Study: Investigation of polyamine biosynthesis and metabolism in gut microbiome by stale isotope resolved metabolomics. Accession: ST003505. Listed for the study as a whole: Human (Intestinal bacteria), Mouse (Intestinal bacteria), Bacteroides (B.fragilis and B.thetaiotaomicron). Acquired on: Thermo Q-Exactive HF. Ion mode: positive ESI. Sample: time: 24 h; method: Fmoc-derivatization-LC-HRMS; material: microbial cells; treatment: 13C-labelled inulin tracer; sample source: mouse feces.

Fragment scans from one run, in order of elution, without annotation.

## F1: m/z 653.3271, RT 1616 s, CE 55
615.5439 100
204.9511 93
92.9271 89
74.9902 74
123.8558 72

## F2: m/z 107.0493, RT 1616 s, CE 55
88.3403 100
104.5949 86
68.7597 82

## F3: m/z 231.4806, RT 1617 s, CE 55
136.3057 100
128.5004 99
163.5153 94
151.8192 92

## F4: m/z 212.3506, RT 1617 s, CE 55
74.0027 100
91.9906 97
99.5791 92
145.2732 90
57.0957 86
56.2534 85
56.8075 82
54.1708 75

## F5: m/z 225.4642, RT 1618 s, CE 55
203.8071 100
82.3490 91
76.0718 88
90.5743 88
188.5800 81
94.8496 78
214.2175 75
55.8494 74
101.6086 74
52.4196 69

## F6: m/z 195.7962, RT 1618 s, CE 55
160.7306 100
146.4542 98
60.1281 96
51.2271 91

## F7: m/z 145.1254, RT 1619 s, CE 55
86.1132 100
75.0725 99
74.7751 97

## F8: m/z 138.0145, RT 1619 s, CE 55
120.1807 100
120.4827 96
50.3953 90
51.5187 83
66.5658 82
52.1139 78

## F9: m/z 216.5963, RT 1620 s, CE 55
178.5740 100
206.0966 95
136.5794 88
93.4646 87
76.5272 87
52.6350 84
116.0454 82
56.8776 81
85.6335 80

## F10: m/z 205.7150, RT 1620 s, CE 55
90.6281 100
170.4185 90
167.3002 75
55.7990 71
50.5917 70
62.2182 69
74.4174 68
57.8914 65
63.6912 65
53.8669 64

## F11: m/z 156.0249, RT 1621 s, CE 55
108.7730 100
89.7814 84
79.9346 83
94.1457 82
80.2914 80
80.0411 79
50.4609 74
57.7620 74
57.9926 73

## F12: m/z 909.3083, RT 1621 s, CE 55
704.0369 100
235.2712 98
777.3644 98
303.7029 84
125.8802 83
150.9887 75

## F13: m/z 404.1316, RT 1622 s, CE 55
97.4235 100
291.3466 99
118.7523 97
88.8439 95
77.4061 90
59.2035 86
72.2559 84
80.2533 83
69.3824 80
55.1219 79
50.8747 77
55.6839 76

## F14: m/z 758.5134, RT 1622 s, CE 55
333.1138 100
413.9432 92
557.9219 84
250.9507 81
67.0687 73
193.9073 70
70.0709 67

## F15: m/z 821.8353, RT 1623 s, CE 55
549.3551 100
282.1988 97
228.7808 88
225.0334 87
149.0778 85

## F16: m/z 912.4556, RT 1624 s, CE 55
204.1788 100
530.1202 95
72.0635 94
298.0881 94

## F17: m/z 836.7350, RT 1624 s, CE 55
665.4046 100
326.3232 92
319.1850 77
76.0086 63

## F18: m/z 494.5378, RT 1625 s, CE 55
211.4496 100
111.8276 91
105.4718 90
102.0955 85
116.6309 85
162.1945 85
91.0067 80
55.5456 78
53.1335 69

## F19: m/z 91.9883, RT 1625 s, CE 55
68.4372 100
70.5988 97
79.9662 93
71.2559 87
78.4750 85
79.7093 83
55.4814 79
51.1127 74
58.9279 73

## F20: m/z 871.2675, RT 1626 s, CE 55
623.9150 100
771.3431 87
500.0752 84
609.9768 82
177.9348 73
173.1469 66

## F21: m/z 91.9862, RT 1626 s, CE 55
69.2364 100
83.7405 86
66.6607 74

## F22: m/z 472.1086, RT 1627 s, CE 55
91.9888 100
89.4894 99
159.7722 96
188.8040 91
176.6882 90
81.9504 86
54.6179 82

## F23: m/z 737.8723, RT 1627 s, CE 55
154.0238 100
101.9356 94
285.0871 93
327.7429 90
91.9862 89

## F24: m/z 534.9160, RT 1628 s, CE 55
216.6976 100
91.3689 94
124.6654 94
102.6263 93
188.9662 92
57.4843 91
377.5619 88
160.3872 88
200.2011 88
123.0971 87
296.6248 87
79.5326 79

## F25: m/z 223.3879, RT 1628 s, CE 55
93.8851 100
127.2226 93
96.6563 90
182.2428 89
202.6574 84
70.6566 83
103.9367 79
58.8405 71
50.6613 69

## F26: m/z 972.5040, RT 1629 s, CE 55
910.8264 100
440.7618 97
548.9197 93
140.8820 90

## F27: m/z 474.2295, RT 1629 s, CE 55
180.1805 100
60.8866 96
66.0958 92
168.0432 83

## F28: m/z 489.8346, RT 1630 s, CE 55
103.5499 100
140.4252 93
129.3200 93
279.1191 91
97.6025 87
82.9341 84
57.1800 80

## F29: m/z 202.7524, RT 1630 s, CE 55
169.7888 100
171.2136 94
91.9869 77
99.1019 77
53.9943 74

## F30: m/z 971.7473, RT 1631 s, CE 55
344.4796 100
128.5242 81
84.1534 79
126.2689 75
74.1097 74
